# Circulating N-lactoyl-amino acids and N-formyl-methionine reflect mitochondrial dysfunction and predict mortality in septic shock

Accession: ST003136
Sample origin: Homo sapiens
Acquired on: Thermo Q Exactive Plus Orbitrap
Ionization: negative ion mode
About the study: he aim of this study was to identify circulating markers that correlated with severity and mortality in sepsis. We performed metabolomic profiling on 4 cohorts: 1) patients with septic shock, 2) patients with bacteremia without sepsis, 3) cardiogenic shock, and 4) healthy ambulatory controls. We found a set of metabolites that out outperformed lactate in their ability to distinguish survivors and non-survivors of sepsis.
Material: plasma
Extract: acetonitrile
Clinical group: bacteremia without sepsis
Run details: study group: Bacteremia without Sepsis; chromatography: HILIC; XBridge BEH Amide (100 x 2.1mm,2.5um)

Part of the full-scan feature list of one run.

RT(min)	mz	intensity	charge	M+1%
3.77	230.997	1.4e5	-	-
3.77	328.998	1.4e5	-	-
3.77	278.938	1.2e5	-	-
3.77	157.087	1.2e5	-	-
3.77	269.212	1.1e5	-	-
3.77	406.975	9.7e4	-	-
3.77	122.025	9.5e4	-	-
3.77	164.023	9.2e4	-	-
3.77	172.098	9.2e4	-	-
3.77	266.060	8.7e4	-	-
3.77	253.145	8.5e4	-	-
3.77	544.258	7.6e4	-	-
3.77	262.012	7.3e4	-	-
3.77	356.915	7.2e4	-	-
3.77	277.941	6.9e4	-	-
3.77	234.087	6.8e4	-	-
3.77	280.936	6.6e4	-	-
3.77	475.291	5.8e4	-	-
3.77	116.072	5.6e4	-	-
3.77	380.905	5.0e4	-	-
3.79	495.037	6.2e5	1	22
3.79	330.919	5.3e5	-	-
3.79	100.004	4.6e5	-	-
3.79	345.155	3.2e5	-	-
3.79	305.034	2.8e5	-	-
3.79	312.908	2.7e5	1	18
3.79	332.916	2.2e5	-	-
3.79	230.023	1.8e5	-	-
3.79	93.035	1.5e5	-	-
3.79	455.159	1.4e5	-	-
3.79	234.931	1.4e5	-	-
3.79	329.923	1.3e5	-	-
3.79	253.942	1.1e5	-	-
3.79	289.189	8.3e4	-	-
3.79	311.912	6.5e4	-	-
3.79	243.160	5.8e4	-	-
3.79	236.928	5.5e4	-	-
3.79	136.040	5.3e4	-	-
3.79	136.052	4.7e4	-	-
3.79	126.020	4.6e4	-	-
3.79	303.021	4.3e4	-	-
3.79	185.118	3.2e4	-	-
3.81	267.045	3.8e5	-	-
3.81	236.103	2.9e5	-	-
3.81	223.061	1.7e5	-	-
3.81	216.981	1.2e5	-	-
3.81	325.165	1.1e5	-	-
3.81	259.013	1.1e5	-	-
3.81	371.077	1.0e5	-	-
3.81	235.106	8.4e4	-	-
3.81	223.055	8.0e4	-	-
3.81	217.108	7.0e4	-	-
3.81	337.058	5.9e4	-	-
3.81	220.887	4.7e4	-	-
3.81	94.972	4.3e4	-	-
3.83	224.028	7.6e5	-	-
3.83	207.014	4.5e5	-	-
3.83	233.084	3.4e5	-	-
3.83	100.023	2.3e5	-	-
3.83	543.208	2.0e5	1	30
3.83	300.018	1.9e5	-	-
3.83	242.044	1.8e5	-	-
3.83	163.007	1.5e5	-	-
3.83	303.002	1.5e5	-	-
3.83	226.023	1.4e5	-	-
3.83	202.072	1.4e5	-	-
3.83	158.939	1.4e5	-	-
3.83	144.103	1.2e5	-	-
3.83	536.135	1.2e5	-	-
3.83	227.104	1.2e5	-	-
3.83	235.068	1.1e5	-	-
3.83	182.950	1.1e5	-	-
3.83	232.087	1.0e5	-	-
3.83	125.900	9.9e4	-	-
3.83	248.064	9.8e4	-	-
3.83	206.017	9.3e4	-	-
3.83	271.130	7.8e4	-	-
3.83	118.969	6.3e4	-	-
3.83	114.935	5.7e4	-	-
3.83	177.040	5.6e4	-	-
3.85	208.935	6.3e5	-	-
3.85	246.992	4.3e5	-	-
3.85	499.186	4.1e5	1	24
3.85	496.094	3.7e5	-	-
3.85	181.072	3.5e5	-	-
3.85	210.932	2.6e5	-	-
3.85	345.165	2.3e5	-	-
3.85	498.091	2.0e5	-	-
3.85	262.039	1.7e5	-	-
3.85	159.939	1.5e5	-	-
3.85	251.095	1.3e5	-	-
3.85	144.012	1.3e5	-	-
3.85	355.068	1.3e5	-	-
3.85	539.250	1.1e5	-	-
3.85	158.871	1.1e5	-	-
3.85	209.934	7.2e4	-	-
3.85	87.020	6.2e4	-	-
3.85	269.032	4.9e4	-	-
3.85	373.102	4.8e4	-	-
3.85	132.946	4.3e4	-	-
3.85	127.897	4.2e4	-	-
3.85	134.036	3.9e4	-	-
3.87	315.042	8.0e5	1	9
3.87	135.895	6.7e5	1	5
3.87	336.073	6.4e5	-	-
3.87	160.936	6.1e5	-	-
3.87	252.942	6.1e5	-	-
3.87	168.832	5.2e5	-	-
3.87	213.017	4.7e5	-	-
3.87	220.971	3.9e5	-	-
3.87	132.900	3.3e5	-	-
3.87	121.051	3.0e5	-	-
3.87	195.053	2.9e5	-	-
3.87	343.995	2.4e5	-	-
3.87	254.939	2.1e5	-	-
3.87	238.913	2.0e5	-	-
3.87	261.001	2.0e5	-	-
3.87	267.073	2.0e5	-	-
3.87	161.842	1.8e5	-	-
3.87	195.906	1.8e5	-	-
3.87	214.997	1.7e5	-	-
3.87	222.968	1.7e5	-	-
3.87	159.845	1.6e5	-	-
3.87	251.945	1.6e5	-	-
3.87	303.050	1.3e5	-	-
3.87	371.105	1.2e5	-	-
3.87	332.077	1.2e5	-	-
3.87	117.929	1.0e5	-	-
3.87	479.229	9.9e4	-	-
3.87	160.868	8.5e4	-	-
3.87	170.829	8.0e4	-	-
3.87	442.142	7.2e4	-	-
3.87	316.890	7.0e4	-	-
3.87	262.998	6.8e4	-	-
3.87	275.036	6.0e4	-	-
3.87	138.890	5.9e4	-	-
3.87	260.005	5.5e4	-	-
3.87	112.896	4.5e4	-	-
3.87	222.991	4.5e4	-	-
3.89	152.884	8.5e5	-	-
3.89	150.887	8.2e5	-	-
3.89	308.078	7.8e5	-	-
3.89	269.051	7.6e5	-	-
3.89	269.067	6.6e5	-	-
3.89	201.027	5.7e5	-	-
3.89	330.029	5.2e5	-	-
3.89	158.021	3.7e5	-	-
3.89	98.967	3.6e5	-	-
3.89	167.837	3.5e5	-	-
3.89	561.247	3.5e5	-	-
3.89	276.978	3.4e5	-	-
3.89	154.881	3.3e5	-	-
3.89	174.964	3.2e5	-	-
3.89	212.839	2.9e5	-	-
3.89	219.037	2.8e5	-	-
3.89	115.015	2.7e5	-	-
3.89	294.993	2.6e5	-	-
3.89	249.061	2.3e5	-	-
3.89	171.832	2.3e5	-	-
3.89	157.027	2.1e5	-	-
3.89	286.772	1.8e5	-	-
3.89	272.795	1.8e5	-	-
3.89	299.061	1.8e5	-	-
3.89	147.047	1.7e5	-	-
3.89	225.113	1.7e5	-	-
3.89	215.014	1.6e5	-	-
3.89	268.054	1.5e5	-	-
3.89	148.991	1.5e5	-	-
3.89	278.975	1.4e5	-	-
3.89	191.073	1.4e5	-	-
3.89	226.816	1.2e5	-	-
3.89	176.961	1.1e5	-	-
3.89	186.077	1.0e5	-	-
3.89	275.982	1.0e5	-	-
3.89	128.999	9.9e4	-	-
3.89	221.035	9.7e4	-	-
3.89	168.858	9.6e4	-	-
3.89	159.024	9.3e4	-	-
3.89	229.048	9.3e4	-	-
3.89	157.037	9.2e4	-	-
3.89	522.260	9.1e4	-	-
3.89	224.819	9.0e4	-	-
3.89	162.023	9.0e4	-	-
3.89	153.869	8.7e4	-	-
3.89	163.840	8.6e4	-	-
3.89	165.838	8.5e4	-	-
3.89	156.043	8.3e4	-	-
3.89	307.120	7.8e4	-	-
3.89	288.769	7.0e4	-	-
3.89	214.837	6.7e4	-	-
3.89	191.067	6.6e4	-	-
3.89	173.057	6.5e4	-	-
3.89	173.968	6.5e4	-	-
3.89	476.183	6.4e4	-	-
3.89	402.689	6.3e4	-	-
3.89	277.978	6.1e4	-	-
3.89	293.997	6.1e4	-	-
3.89	277.110	6.0e4	-	-
3.89	228.813	5.7e4	-	-
3.89	173.829	5.7e4	-	-
